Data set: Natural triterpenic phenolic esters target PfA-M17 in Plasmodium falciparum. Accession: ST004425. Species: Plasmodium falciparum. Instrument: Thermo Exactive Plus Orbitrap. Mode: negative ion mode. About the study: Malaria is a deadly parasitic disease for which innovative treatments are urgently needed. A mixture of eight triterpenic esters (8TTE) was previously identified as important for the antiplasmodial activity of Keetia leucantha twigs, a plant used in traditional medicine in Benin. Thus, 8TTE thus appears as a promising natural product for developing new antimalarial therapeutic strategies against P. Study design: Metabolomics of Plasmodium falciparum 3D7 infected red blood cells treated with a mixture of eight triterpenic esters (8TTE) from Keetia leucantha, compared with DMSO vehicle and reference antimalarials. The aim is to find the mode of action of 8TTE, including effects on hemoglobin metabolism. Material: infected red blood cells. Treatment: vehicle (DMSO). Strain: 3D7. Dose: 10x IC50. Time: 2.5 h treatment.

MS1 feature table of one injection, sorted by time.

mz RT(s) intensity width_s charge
279.133 107 5.4e5 5 1
116.929 109 2.0e6 2 -
168.067 109 1.5e6 4 -
96.970 110 5.3e5 24 -
156.991 110 3.5e6 11 -
173.093 112 1.7e6 7 1
168.067 112 3.8e6 3 -
96.970 112 5.3e5 2 -
500.237 114 5.2e5 5 1
96.970 117 5.9e5 5 -
116.929 118 2.6e6 3 -
148.044 119 2.1e6 2 1
253.086 119 4.0e6 4 1
96.970 119 6.0e5 2 -
116.929 121 2.7e6 2 -
319.077 123 7.8e5 5 1
246.021 123 5.0e5 8 1
230.047 124 3.8e6 8 1
409.100 124 1.8e6 16 1
312.050 124 5.3e5 9 -
149.047 127 8.7e5 4 -
116.929 133 2.7e6 2 -
217.119 135 1.1e6 14 -
116.929 137 3.1e6 5 -
96.970 138 7.2e5 15 -
341.183 138 5.5e5 15 1
156.991 139 2.0e6 4 -
203.067 140 2.3e6 7 1
116.929 142 3.0e6 6 -
333.050 142 9.3e5 6 1
308.125 143 5.7e5 5 1
201.026 144 4.8e5 44 -
260.089 145 7.5e5 7 1
217.003 146 1.3e6 30 -
217.083 146 5.3e5 7 1
233.078 147 1.1e6 7 1
96.970 147 7.0e5 9 -
226.145 147 6.9e5 66 -
130.087 149 1.2e6 2 -
271.055 149 8.6e5 7 1
246.073 151 1.3e6 7 1
253.086 153 4.7e6 6 1
174.957 153 9.7e5 72 -
228.064 153 5.7e5 4 1
203.067 154 3.5e6 7 1
219.062 154 3.5e6 6 1
231.135 154 5.6e5 5 1
119.035 154 5.2e5 6 -
261.182 156 2.6e6 6 1
226.075 156 1.2e6 9 1
299.138 157 5.0e5 7 1
228.064 157 6.1e5 12 -
130.046 158 5.4e5 6 -
130.098 158 5.1e5 5 1
130.077 158 5.0e5 3 1
116.929 158 4.1e6 11 -
150.042 160 4.0e6 2 -
87.045 163 4.5e6 2 -
217.003 163 1.1e6 9 1
223.020 163 6.8e5 6 -
119.035 163 6.0e5 8 -
158.939 163 8.3e5 10 -
249.978 163 4.8e5 11 1
146.046 164 2.0e6 2 -
128.036 166 7.5e5 2 -
226.145 166 7.3e5 64 -
201.124 166 1.8e6 3 1
141.092 166 8.4e5 21 -
160.935 166 7.4e5 15 -
117.929 166 6.3e5 14 -
102.056 167 5.1e5 2 -
261.182 167 2.2e6 5 1
299.122 168 1.8e6 5 1
311.161 169 1.1e6 5 1
349.102 169 7.2e5 5 1
233.078 169 6.3e5 6 1
337.063 169 5.0e5 9 1
117.929 170 6.6e5 18 -
146.033 170 1.2e6 3 -
146.042 171 1.4e6 6 -
145.997 171 6.7e5 3 -
130.077 171 4.9e5 2 1
102.056 171 2.1e6 4 -
116.929 172 4.3e6 4 -
245.971 173 1.8e6 6 -
102.056 176 4.2e6 5 1
231.087 176 6.0e5 9 -
229.076 176 5.0e5 3 -
119.035 177 7.9e5 13 -
147.043 178 1.6e6 15 1
102.056 178 4.7e6 3 1
116.929 178 3.4e6 6 -
398.118 178 1.0e6 14 -
145.795 178 9.7e5 6 -
201.981 178 7.2e5 19 -
245.971 179 2.3e6 14 -
183.971 179 9.7e5 21 -
146.298 179 4.9e5 3 -
147.046 179 4.8e5 8 -
146.095 180 1.5e6 3 -
